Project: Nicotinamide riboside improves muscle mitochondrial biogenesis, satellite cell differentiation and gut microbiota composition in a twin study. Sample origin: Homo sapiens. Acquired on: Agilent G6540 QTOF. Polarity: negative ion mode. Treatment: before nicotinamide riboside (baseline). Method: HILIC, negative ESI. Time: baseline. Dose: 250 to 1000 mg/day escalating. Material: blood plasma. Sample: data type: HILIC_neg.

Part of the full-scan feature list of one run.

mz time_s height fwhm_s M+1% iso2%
343.995 384 2.5e4 7 16 -
1037.022 384 3.5e3 6 34 -
342.000 384 1.9e3 7 - -
1036.016 384 1.7e3 6 - -
366.989 384 1.4e3 15 - -
1033.991 385 1.2e3 23 - -
712.995 386 2.4e3 10 - -
264.993 388 1.4e3 71 - -
344.992 398 1.2e3 7 - -
338.992 403 1.4e3 8 - -
244.987 407 1.2e3 22 - -
144.992 416 1.3e3 6 - -
154.062 416 4.1e3 4 - -
308.998 418 1.6e3 7 - -
967.005 419 1.7e3 127 36 -
356.997 421 1.2e3 11 - -
173.104 427 1.7e3 3 - -
264.993 474 1.4e3 17 - -
194.928 475 1.7e4 3 - -
216.910 475 1.7e3 4 - -
96.960 476 6.8e3 4 - -
304.915 486 2.6e3 5 - -
174.957 487 3.0e3 9 - -
434.872 487 1.8e3 5 - -
326.991 502 1.2e3 20 - -
268.986 607 1.2e3 25 - -
194.989 611 1.6e3 21 - -
244.987 620 1.8e3 33 - -
102.976 631 1.3e3 17 - -
944.944 643 1.6e3 4 - -
994.940 646 2.0e3 6 31 -
442.994 658 1.2e3 27 - -
268.988 660 1.4e3 9 - -
581.001 660 1.3e3 35 - -
537.007 660 1.2e3 9 - -
574.994 661 1.2e3 14 - -
424.992 662 1.3e3 9 - -
390.998 662 1.2e3 22 - -
244.989 663 1.7e3 30 - -
592.996 663 1.3e3 33 - -
582.997 663 1.2e3 53 - -
432.996 664 1.4e3 32 - -
342.991 664 1.2e3 10 - -
653.003 664 1.2e3 12 - -
194.988 665 1.3e3 4 - -
530.998 665 1.2e3 11 - -
368.992 665 1.2e3 23 - -
434.991 666 1.2e3 3 - -
350.992 667 1.5e3 32 - -
396.994 667 1.4e3 17 - -
436.993 667 1.4e3 4 - -
520.992 667 1.4e3 5 - -
546.999 667 1.2e3 18 - -
490.995 669 1.5e3 41 - -
439.000 669 1.3e3 4 - -
482.999 669 1.3e3 20 - -
326.991 669 1.9e3 17 - -
374.990 669 1.6e3 26 - -
613.000 669 1.3e3 48 - -
498.996 669 1.3e3 25 - -
590.997 669 1.2e3 24 - -
508.995 670 1.4e3 40 - -
346.994 670 1.3e3 21 - -
426.989 670 1.3e3 17 - -
400.994 671 1.4e3 23 - -
436.998 671 1.3e3 13 - -
454.999 671 1.3e3 28 - -
518.992 671 1.2e3 9 - -
380.997 672 1.3e3 9 - -
430.996 672 1.2e3 50 - -
516.995 673 1.2e3 15 - -
521.000 673 1.2e3 29 - -
406.995 674 1.4e3 48 - -
470.995 674 1.2e3 45 - -
440.996 674 1.5e3 34 - -
633.003 674 1.2e3 4 - -
392.990 675 1.3e3 17 - -
488.996 675 1.3e3 45 - -
550.997 675 1.2e3 56 - -
244.986 675 1.5e3 11 - -
226.995 675 1.4e3 21 - -
434.995 675 1.3e3 17 - -
360.994 675 1.3e3 16 - -
418.993 676 1.3e3 42 - -
384.994 676 1.2e3 53 - -
420.997 676 1.2e3 12 - -
514.994 677 1.3e3 6 - -
306.998 677 1.2e3 37 - -
500.994 677 1.3e3 40 - -
543.002 677 1.2e3 13 - -
374.994 678 1.9e3 4 - -
356.995 678 1.5e3 42 - -
604.998 678 1.3e3 28 - -
453.000 678 1.4e3 4 - -
390.998 679 1.4e3 21 - -
552.998 679 1.3e3 38 - -
606.999 679 1.2e3 16 - -
532.997 680 1.3e3 45 - -
439.001 680 1.3e3 9 - -
338.998 680 1.3e3 20 - -
653.000 680 1.2e3 19 - -
344.985 680 1.4e3 7 - -
482.994 682 1.4e3 42 - -
524.996 682 1.3e3 26 - -
563.001 682 1.2e3 9 - -
468.995 682 1.4e3 43 - -
516.995 683 1.2e3 10 - -
587.002 683 1.2e3 60 - -
506.996 683 1.2e3 45 - -
452.997 683 1.2e3 14 - -
514.999 683 1.2e3 18 - -
472.999 684 1.5e3 77 - -
534.999 684 1.3e3 54 - -
522.995 684 1.2e3 10 - -
368.992 685 1.3e3 11 - -
364.992 685 1.2e3 12 - -
434.999 685 1.2e3 15 - -
388.993 685 1.2e3 24 - -
584.998 686 1.4e3 45 - -
462.997 686 1.4e3 62 - -
378.998 686 1.2e3 13 - -
695.002 686 1.2e3 59 - -
564.998 686 1.2e3 97 - -
422.998 686 1.4e3 39 - -
547.001 686 1.3e3 12 - -
637.002 686 1.2e3 17 - -
244.988 687 1.7e3 7 - -
456.996 687 1.3e3 43 - -
558.997 687 1.2e3 7 - -
336.991 687 1.2e3 18 - -
378.991 688 1.2e3 5 - -
334.991 689 1.3e3 7 - -
817.000 689 1.2e3 5 - -
382.996 689 1.4e3 44 - -
518.998 691 1.5e3 40 - -
356.994 691 1.4e3 5 - -
617.000 692 1.5e3 28 - -
344.984 692 1.3e3 6 - -
516.995 692 1.3e3 12 - -
621.000 692 1.2e3 40 - -
388.998 692 1.2e3 3 - -
244.987 693 1.9e3 26 - -
410.991 693 1.3e3 14 - -
438.994 694 1.3e3 25 - -
340.999 694 1.4e3 50 - -
597.000 694 1.2e3 35 - -
394.991 695 1.4e3 29 - -
555.004 695 1.2e3 13 - -
346.994 696 1.4e3 24 - -
467.002 696 1.4e3 7 - -
478.994 696 1.2e3 38 - -
614.999 697 1.3e3 24 - -
250.994 697 1.2e3 63 - -
259.000 697 1.3e3 67 - -
368.988 697 1.2e3 15 - -
627.000 698 1.3e3 40 - -
324.994 699 1.8e3 67 - -
464.999 699 1.4e3 17 - -
579.001 699 1.3e3 34 - -
667.001 699 1.3e3 40 - -
338.993 699 1.2e3 15 - -
749.003 699 1.2e3 56 - -
344.988 699 1.4e3 21 - -
262.994 699 1.4e3 8 - -
484.993 699 1.2e3 4 - -
544.997 700 1.5e3 17 - -
498.997 700 1.2e3 18 - -
376.990 700 2.0e3 89 - -
450.993 702 1.5e3 34 - -
455.001 702 1.3e3 22 - -
600.992 702 1.2e3 7 - -
256.987 703 1.3e3 20 - -
356.995 704 1.5e3 13 - -
296.996 704 1.3e3 31 - -
366.994 704 1.3e3 4 - -
306.998 704 1.2e3 15 - -
336.993 704 1.2e3 13 - -
645.000 704 1.2e3 36 - -
432.996 704 1.5e3 55 - -
350.993 705 1.6e3 34 - -
490.995 705 1.4e3 31 - -
492.997 705 1.2e3 20 - -
464.995 705 1.2e3 6 - -
636.997 705 1.3e3 21 - -
614.999 705 1.3e3 10 - -
474.992 705 1.2e3 19 - -
524.992 707 1.2e3 10 - -
621.004 708 1.2e3 25 - -
342.993 708 1.5e3 49 - -
464.999 708 1.3e3 18 - -
436.996 709 1.4e3 34 - -
526.999 710 1.2e3 22 - -
418.995 710 1.2e3 20 - -
438.996 710 1.4e3 24 - -
367.000 710 1.2e3 5 - -
657.001 711 1.2e3 70 - -
338.994 711 1.3e3 13 - -
561.001 711 1.2e3 6 - -
618.999 711 1.2e3 48 - -
520.998 712 1.2e3 15 - -
